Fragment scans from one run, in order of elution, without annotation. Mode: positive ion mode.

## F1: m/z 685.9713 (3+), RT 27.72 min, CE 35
1882.5997 ... 8,
1917.2537 ... 6,
1937.6552 ... 6,
1941.4625 ... 9,
1971.0398 ... 10,
1972.2683 ... 5,
1981.3875 ... 8,
1982.8733 ... 15,
1990.7255 ... 100,
1993.7955 ... 14,
1998.1605 ... 24

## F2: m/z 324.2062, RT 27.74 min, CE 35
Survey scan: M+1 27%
268.2460 ... 100

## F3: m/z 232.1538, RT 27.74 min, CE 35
84.9196 ... 28,
173.0410 ... 100,
190.9751 ... 5

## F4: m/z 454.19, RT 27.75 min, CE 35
137.8904 ... 6,
144.1471 ... 5,
204.0144 ... 100,
227.0992 ... 5,
334.1426 ... 12,
363.8976 ... 21,
392.3872 ... 4,
393.9113 ... 9,
395.9377 ... 12,
413.7103 ... 7,
424.9663 ... 10,
429.6773 ... 19,
436.3182 ... 24,
437.2955 ... 7,
444.3158 ... 10,
445.1255 ... 26

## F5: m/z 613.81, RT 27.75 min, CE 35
567.7996 ... 100,
595.2128 ... 25

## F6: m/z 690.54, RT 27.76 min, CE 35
200.5705 ... 100,
636.7134 ... 54

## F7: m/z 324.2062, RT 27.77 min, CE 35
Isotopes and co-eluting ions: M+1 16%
268.1940 ... 100

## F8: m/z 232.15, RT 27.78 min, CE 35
84.9128 ... 27,
172.9884 ... 100,
214.0205 ... 5

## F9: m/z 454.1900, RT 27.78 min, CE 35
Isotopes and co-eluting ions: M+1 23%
203.9335 ... 100,
256.0562 ... 5,
297.9910 ... 10,
328.0359 ... 7,
334.1658 ... 39,
348.2487 ... 6,
364.0219 ... 55,
394.1322 ... 24,
405.7643 ... 11,
407.9297 ... 12,
408.7198 ... 44,
412.8818 ... 6,
436.1284 ... 41

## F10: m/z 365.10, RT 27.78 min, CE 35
206.8704 ... 9,
275.0182 ... 5,
291.3059 ... 27,
305.0730 ... 87,
306.7419 ... 18,
347.2457 ... 100

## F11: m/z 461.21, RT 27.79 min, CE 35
224.1686 ... 7,
226.1333 ... 7,
241.9520 ... 100,
316.2588 ... 6,
331.1944 ... 13,
368.9708 ... 8,
420.4498 ... 22,
427.1100 ... 17,
443.1302 ... 15,
444.2394 ... 8,
446.5325 ... 53,
447.2417 ... 11

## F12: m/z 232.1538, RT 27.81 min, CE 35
84.9327 ... 30,
172.9654 ... 100,
191.0159 ... 5

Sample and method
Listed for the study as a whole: food metagenome, blank sample
MS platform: LTQ-FT (Thermo Fisher Scientific)
This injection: food: Liquid milk; organism: food metagenome
Study: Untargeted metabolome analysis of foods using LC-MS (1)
